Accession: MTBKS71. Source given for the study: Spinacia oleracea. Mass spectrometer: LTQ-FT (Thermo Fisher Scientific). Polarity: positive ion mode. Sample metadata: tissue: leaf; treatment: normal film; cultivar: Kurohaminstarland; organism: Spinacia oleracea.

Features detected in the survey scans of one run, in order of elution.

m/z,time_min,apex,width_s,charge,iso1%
921.407,23.95,1.5e4,21,-,-
1105.680,23.95,1.4e4,19,-,-
460.716,23.95,1.2e4,27,-,-
612.210,23.95,1.0e4,54,-,-
394.906,23.95,8.0e3,13,-,-
368.566,23.99,1.1e4,19,-,-
408.609,24.02,3.1e4,7,-,-
789.781,24.02,2.1e4,27,-,-
502.595,24.02,1.5e4,21,-,-
553.250,24.02,1.1e4,9,-,-
614.282,24.05,2.6e4,29,-,-
552.855,24.05,2.1e4,29,-,-
425.274,24.05,1.6e4,23,-,-
460.712,24.05,1.4e4,15,-,-
368.574,24.05,1.1e4,21,-,-
589.193,24.05,8.9e3,7,-,-
839.336,24.08,2.9e4,9,1,35
855.331,24.08,1.0e4,11,-,-
610.213,24.08,7.9e3,45,1,43
837.392,24.11,2.9e4,8,1,43
739.392,24.11,2.7e4,7,-,-
614.272,24.11,2.6e4,27,-,-
691.052,24.11,2.3e4,15,-,-
552.845,24.11,2.1e4,29,-,-
502.588,24.11,1.5e4,31,-,-
1124.686,24.11,1.3e4,33,-,-
425.268,24.11,1.2e4,12,-,-
1139.656,24.11,9.5e3,29,1,92
469.355,24.14,1.0e4,27,-,-
622.214,24.17,1.9e4,12,-,-
509.312,24.17,9.6e3,8,-,-
423.623,24.21,3.1e4,8,2,25
282.414,24.21,1.9e4,8,-,-
502.575,24.21,1.6e4,18,-,-
394.884,24.21,1.6e4,16,-,-
282.410,24.21,1.2e4,6,-,-
696.298,24.21,1.2e4,10,-,-
1233.532,24.21,9.5e3,8,2,119
378.030,24.21,7.7e3,22,-,-
874.242,24.24,1.8e4,10,-,-
368.561,24.24,1.1e4,10,-,-
375.156,24.28,2.6e4,8,-,-
691.030,24.28,2.1e4,25,-,-
789.749,24.28,2.0e4,18,-,-
552.826,24.28,1.6e4,20,-,-
460.693,24.28,1.4e4,41,-,-
785.179,24.31,1.7e4,8,-,-
394.878,24.31,1.3e4,10,-,-
425.253,24.31,1.1e4,14,-,-
309.998,24.31,1.1e4,14,-,-
815.278,24.31,1.0e4,8,-,-
519.208,24.31,8.7e3,10,-,-
502.567,24.31,8.1e3,12,-,-
693.278,24.34,2.0e4,14,1,28
949.261,24.34,7.7e3,8,-,-
350.117,24.38,2.3e4,49,-,-
691.051,24.38,1.6e4,19,-,-
825.392,24.38,1.1e4,13,1,44
788.278,24.41,1.2e4,8,1,47
1263.496,24.41,1.0e4,10,1,56
552.838,24.44,1.7e4,15,-,-
394.888,24.44,1.4e4,13,-,-
425.264,24.44,1.3e4,13,-,-
460.701,24.44,1.2e4,13,-,-
987.443,24.44,7.8e3,11,-,-
614.262,24.47,2.0e4,11,-,-
653.302,24.47,1.5e4,13,3,88
266.233,24.47,1.0e4,27,-,-
339.071,24.50,1.0e4,10,-,-
366.176,24.50,9.9e3,8,-,-
815.276,24.53,1.3e4,10,-,-
689.186,24.53,8.2e3,14,-,-
1149.986,24.53,7.6e3,18,-,-
537.125,24.57,1.3e4,8,-,-
1353.268,24.60,2.4e4,12,1,67
1370.295,24.60,2.4e4,14,1,72
1148.482,24.60,2.0e4,20,2,92
552.823,24.60,1.4e4,12,-,-
308.001,24.60,1.1e4,33,-,-
356.098,24.60,9.6e3,14,-,-
719.105,24.60,9.0e3,16,-,-
460.689,24.60,9.0e3,16,-,-
614.247,24.63,1.7e4,6,-,-
789.739,24.63,1.4e4,14,-,-
1285.413,24.63,1.1e4,18,1,66
394.872,24.63,1.0e4,12,-,-
765.990,24.63,9.4e3,18,3,122
502.566,24.63,9.0e3,16,-,-
1069.118,24.63,8.8e3,16,-,-
979.275,24.63,8.0e3,10,-,-
688.182,24.67,1.7e4,22,-,-
731.056,24.67,1.4e4,16,1,27
1323.591,24.67,1.2e4,26,1,60
309.998,24.67,1.1e4,28,-,-
381.036,24.67,1.1e4,68,-,-
631.146,24.67,9.8e3,8,-,-
1161.238,24.67,9.4e3,10,-,-
1053.158,24.67,7.6e3,12,-,-
552.832,24.70,1.7e4,16,-,-
502.574,24.70,1.0e4,12,-,-
715.093,24.70,1.0e4,16,-,-
460.693,24.70,8.7e3,14,-,-
691.071,24.74,1.9e4,22,-,-
817.220,24.74,1.8e4,8,-,-
789.792,24.74,1.6e4,22,-,-
460.719,24.74,1.0e4,25,-,-
1036.497,24.77,1.2e4,8,-,-
614.243,24.77,8.5e3,10,-,-
541.282,24.80,1.4e4,23,-,-
607.204,24.80,1.3e4,8,-,-
888.259,24.80,9.7e3,7,-,-
368.561,24.80,8.1e3,19,-,-
960.429,24.83,1.9e4,9,1,60
1123.683,24.83,1.7e4,20,1,61
1139.656,24.83,1.1e4,19,1,78
381.036,24.83,9.4e3,18,-,-
612.209,24.83,8.1e3,14,-,-
611.365,24.83,8.1e3,7,-,-
540.947,24.86,3.0e4,17,-,-
755.335,24.86,1.7e4,11,-,-
609.267,24.86,1.5e4,22,-,-
810.889,24.86,1.1e4,18,-,-
551.353,24.86,9.7e3,45,2,60
812.421,24.86,7.9e3,18,-,-
359.735,24.86,7.8e3,14,-,-
405.207,24.86,7.6e3,16,-,-
394.887,24.89,1.3e4,21,-,-
469.354,24.89,9.1e3,14,-,-
266.233,24.89,8.3e3,8,-,-
610.213,24.89,7.7e3,12,-,-
509.130,24.92,2.1e4,7,-,-
1092.562,24.92,1.9e4,7,-,-
823.377,24.92,9.8e3,12,-,-
1075.534,24.95,2.8e4,7,-,-
825.392,24.95,1.2e4,12,-,-
309.998,24.95,8.5e3,12,-,-
350.117,24.98,2.4e4,10,-,-
691.056,24.98,2.2e4,26,-,-
789.771,24.98,2.0e4,18,-,-
425.267,24.98,2.0e4,15,-,-
921.395,24.98,1.7e4,22,-,-
236.184,25.00,2.2e4,20,-,-
552.856,25.00,1.6e4,18,-,-
394.900,25.00,1.6e4,10,-,-
460.705,25.00,1.5e4,15,-,-
460.714,25.00,1.5e4,13,-,-
425.274,25.00,1.3e4,13,-,-
262.055,25.00,1.3e4,7,-,-
431.192,25.00,1.2e4,7,-,-
1072.971,25.00,8.6e3,13,-,-
789.735,25.03,2.9e4,8,-,-
552.821,25.03,2.8e4,7,-,-
1062.240,25.03,2.4e4,13,1,54
1071.469,25.03,2.3e4,15,2,100
921.350,25.03,2.2e4,7,-,-
502.564,25.03,2.0e4,7,-,-
1132.390,25.03,2.0e4,18,1,54
425.245,25.03,1.8e4,10,-,-
308.001,25.03,1.1e4,24,-,-
368.557,25.03,1.1e4,15,-,-
539.540,25.03,7.8e3,13,-,-
262.056,25.06,2.4e4,10,-,-
394.877,25.06,2.2e4,15,-,-
347.077,25.06,2.1e4,12,-,-
425.253,25.06,1.8e4,18,-,-
460.689,25.06,1.7e4,13,-,-
502.570,25.06,1.7e4,15,-,-
130.779,25.06,1.3e4,10,-,-
394.867,25.06,1.2e4,7,-,-
522.619,25.06,1.1e4,7,-,-
460.678,25.06,9.8e3,15,-,-
348.415,25.09,1.9e4,10,3,54
502.587,25.09,1.8e4,22,-,-
174.369,25.09,1.8e4,10,3,24
368.563,25.09,1.7e4,12,-,-
394.882,25.09,1.7e4,20,-,-
262.059,25.09,1.2e4,10,-,-
345.528,25.09,9.8e3,13,-,-
223.492,25.09,8.2e3,17,-,-
539.599,25.09,8.1e3,35,-,-
327.723,25.09,7.7e3,20,-,-
552.841,25.12,3.1e4,22,-,-
502.579,25.12,2.4e4,7,-,-
394.887,25.12,2.3e4,13,-,-
921.378,25.12,2.3e4,8,-,-
425.262,25.12,2.1e4,7,-,-
1105.645,25.12,2.0e4,8,-,-
523.137,25.12,1.1e4,10,-,-
1072.470,25.12,1.0e4,18,-,-
266.233,25.12,8.2e3,13,-,-
872.221,25.12,7.6e3,15,-,-
1131.387,25.14,3.1e4,18,-,-
552.831,25.14,2.6e4,13,-,-
425.258,25.14,1.5e4,13,-,-
460.695,25.14,1.5e4,17,-,-
368.552,25.17,1.3e4,13,-,-
309.998,25.17,1.1e4,26,-,-
540.613,25.20,2.8e4,8,-,-
1179.510,25.23,2.0e4,5,-,-
567.136,25.23,1.4e4,8,-,-
350.117,25.25,2.4e4,13,1,16
552.813,25.25,1.4e4,8,-,-
871.398,25.28,8.1e3,6,-,-
236.184,25.31,2.3e4,38,-,-
789.765,25.31,1.7e4,18,-,-
551.854,25.31,9.1e3,13,-,-
345.526,25.31,8.0e3,21,-,-
649.235,25.33,2.1e4,8,-,-
541.282,25.33,1.8e4,16,-,-
1140.659,25.33,1.2e4,31,1,38
381.036,25.33,1.0e4,49,-,-
266.233,25.33,8.2e3,16,-,-
614.267,25.36,2.2e4,18,-,-
394.889,25.36,1.4e4,20,-,-
614.278,25.36,1.0e4,11,-,-
350.117,25.39,2.5e4,38,-,-
867.403,25.39,1.7e4,7,1,45
810.889,25.39,1.4e4,46,-,-
693.278,25.39,1.2e4,11,1,29
1105.646,25.39,1.1e4,13,-,-
1382.043,25.39,1.1e4,13,-,-
678.287,25.39,1.1e4,7,-,-
378.030,25.39,7.8e3,15,-,-
669.167,25.42,2.7e4,8,1,36
607.204,25.42,8.0e3,7,-,-
308.001,25.45,1.1e4,23,-,-
468.190,25.45,8.6e3,8,-,-
691.045,25.47,1.6e4,8,-,-
789.796,25.50,8.7e3,11,-,-
614.284,25.53,2.0e4,8,-,-
691.065,25.53,2.0e4,8,-,-
552.856,25.53,1.8e4,8,-,-
789.779,25.53,1.5e4,8,-,-
921.401,25.53,1.2e4,11,-,-
339.649,25.55,2.7e4,8,2,27
812.418,25.55,1.5e4,49,-,-
1382.004,25.55,1.2e4,17,-,-
425.251,25.55,1.1e4,17,-,-
368.553,25.55,9.3e3,16,-,-
772.362,25.55,9.0e3,8,-,-
339.655,25.55,8.8e3,8,-,-
695.293,25.58,1.8e4,11,1,49
469.354,25.58,1.5e4,24,-,-
394.899,25.58,1.0e4,15,-,-
789.743,25.63,1.8e4,20,-,-
502.569,25.63,1.3e4,17,-,-
921.360,25.63,1.1e4,22,-,-
382.030,25.63,9.9e3,68,-,-
1105.622,25.66,1.2e4,18,-,-
1015.478,25.66,9.7e3,10,-,-
540.605,25.66,8.2e3,10,-,-
614.270,25.69,1.9e4,12,-,-
1133.506,25.69,7.6e3,13,-,-
523.146,25.72,2.2e4,8,-,-
763.283,25.75,3.1e4,8,1,36
679.370,25.75,1.9e4,8,1,37
875.226,25.75,1.5e4,8,-,-
541.282,25.75,1.3e4,20,-,-
771.403,25.77,2.8e4,10,1,41
253.557,25.77,1.1e4,6,-,-
1115.389,25.77,1.0e4,10,1,62
693.278,25.80,1.2e4,8,1,33
1043.234,25.83,1.4e4,10,1,58
425.277,25.83,8.4e3,14,-,-
308.001,25.85,1.3e4,30,-,-
394.879,25.85,1.2e4,24,-,-
502.574,25.85,1.1e4,20,-,-
789.778,25.88,3.0e4,7,-,-
502.596,25.88,1.9e4,12,-,-
614.284,25.88,1.9e4,11,-,-
368.573,25.88,1.7e4,10,-,-
460.713,25.88,1.7e4,6,-,-
425.273,25.88,1.7e4,15,-,-
345.537,25.88,9.7e3,15,-,-
537.097,25.91,2.6e4,9,1,31
1090.271,25.91,2.5e4,11,1,51
552.845,25.91,2.3e4,19,-,-
552.817,25.91,1.9e4,12,-,-
789.733,25.91,1.5e4,10,-,-
921.346,25.91,1.4e4,7,-,-
1347.538,25.91,1.1e4,7,-,-
188.019,25.91,7.8e3,97,-,-
394.886,25.94,2.7e4,12,-,-
425.262,25.94,2.3e4,7,-,-
1382.044,25.94,2.2e4,27,-,-
1105.643,25.94,2.1e4,24,-,-
368.561,25.94,1.8e4,9,-,-
179.379,25.94,1.7e4,11,-,-
179.041,25.94,1.5e4,11,-,-
179.043,25.94,1.5e4,11,-,-
536.635,25.94,1.3e4,5,-,-
345.527,25.94,1.0e4,14,-,-
134.283,25.94,9.9e3,5,-,-
1074.144,25.94,9.7e3,7,-,-
614.270,25.97,3.1e4,14,-,-
537.096,25.97,2.9e4,11,1,33
361.092,25.97,2.6e4,9,-,-
236.184,25.97,2.5e4,35,-,-
502.580,25.97,2.5e4,12,-,-
691.065,25.97,2.4e4,15,-,-
921.382,25.97,2.1e4,20,-,-
460.700,25.97,2.1e4,12,-,-
1105.660,25.97,2.1e4,22,-,-
552.851,25.97,1.8e4,13,-,-
460.708,25.97,1.7e4,15,-,-
394.895,25.97,1.5e4,15,-,-
1104.707,25.97,9.4e3,14,-,-
359.744,25.97,9.0e3,12,-,-
1078.477,26.00,2.8e4,14,2,79
614.259,26.00,2.7e4,16,-,-
1347.039,26.00,1.7e4,9,-,-
368.564,26.00,1.4e4,9,-,-
425.267,26.00,1.3e4,16,-,-
1079.979,26.00,1.2e4,12,-,-
368.558,26.00,9.1e3,32,-,-
309.998,26.00,8.7e3,14,-,-
1013.114,26.00,8.1e3,9,-,-
1349.819,26.03,9.9e3,12,-,-
547.146,26.03,8.9e3,7,-,-
1213.403,26.06,2.1e4,7,-,-
552.818,26.09,2.2e4,12,-,-
502.563,26.09,1.7e4,16,-,-
394.874,26.09,1.6e4,25,-,-
460.684,26.09,1.6e4,19,-,-
425.247,26.09,1.5e4,16,-,-
1093.495,26.09,1.5e4,7,1,44
921.350,26.09,1.4e4,16,-,-
763.284,26.09,1.4e4,7,-,-
769.148,26.09,1.0e4,9,-,-
338.641,26.09,1.0e4,5,-,-
266.233,26.09,8.2e3,16,-,-
809.397,26.12,2.9e4,23,-,-
350.117,26.12,2.3e4,14,-,-
236.184,26.12,2.1e4,12,-,-
1251.568,26.12,8.7e3,7,-,-
460.693,26.15,1.1e4,28,-,-
455.353,26.15,7.7e3,19,-,-
810.388,26.17,1.8e4,98,-,-
595.131,26.17,1.6e4,7,-,-
309.998,26.17,9.2e3,21,-,-
308.001,26.17,7.7e3,9,-,-
789.743,26.20,1.6e4,16,-,-
394.881,26.20,1.3e4,10,-,-
679.370,26.23,2.1e4,7,1,35
551.353,26.23,1.1e4,81,-,-
783.164,26.26,2.2e4,9,1,40
502.593,26.26,9.6e3,21,-,-
1123.682,26.29,2.5e4,52,-,-
308.001,26.29,9.5e3,16,-,-
765.300,26.32,1.6e4,7,-,-
394.896,26.32,9.6e3,14,-,-
614.277,26.35,1.7e4,11,-,-
469.354,26.35,1.5e4,35,1,27
1120.733,26.35,1.3e4,107,-,-
614.289,26.38,1.1e4,9,-,-
552.860,26.38,9.4e3,11,-,-
789.796,26.38,8.0e3,14,-,-
266.233,26.38,7.7e3,44,-,-
693.275,26.41,1.7e4,7,-,-
1008.364,26.41,1.0e4,7,-,-
777.199,26.41,7.8e3,32,-,-
368.566,26.44,9.3e3,46,-,-
691.039,26.47,2.2e4,50,-,-
614.261,26.47,2.0e4,28,-,-
1119.526,26.47,1.7e4,9,-,-
552.836,26.47,1.6e4,43,-,-
921.382,26.47,1.4e4,51,-,-
777.099,26.47,1.1e4,11,-,-
551.854,26.47,1.0e4,33,-,-
679.370,26.47,1.0e4,14,1,53
1414.653,26.50,2.7e4,9,1,63
236.184,26.50,2.4e4,46,-,-
552.828,26.50,1.6e4,11,-,-
394.881,26.50,1.3e4,7,-,-
587.219,26.50,1.0e4,11,-,-
541.616,26.50,7.5e3,37,-,-
781.295,26.53,1.2e4,9,-,-
425.260,26.53,1.2e4,43,-,-
460.702,26.53,9.7e3,39,-,-
633.240,26.53,7.6e3,14,-,-
377.217,26.56,3.2e4,9,-,-
1139.656,26.56,1.8e4,51,-,-
394.884,26.56,1.3e4,34,-,-
394.244,26.56,1.1e4,7,-,-
425.257,26.56,8.0e3,12,-,-
1124.685,26.58,1.6e4,52,-,-
1382.046,26.58,1.1e4,21,-,-
394.895,26.58,8.3e3,20,-,-
691.052,26.61,1.8e4,21,-,-
1282.609,26.61,1.3e4,9,-,-
1105.651,26.61,1.2e4,21,-,-
610.213,26.61,9.9e3,75,-,-
614.242,26.67,1.4e4,9,-,-
691.019,26.67,1.4e4,9,-,-
394.874,26.67,1.0e4,14,-,-
460.685,26.67,9.2e3,11,-,-
425.249,26.67,8.1e3,18,-,-
789.749,26.70,1.6e4,30,-,-
541.282,26.70,1.6e4,34,-,-
709.309,26.70,9.7e3,9,-,-
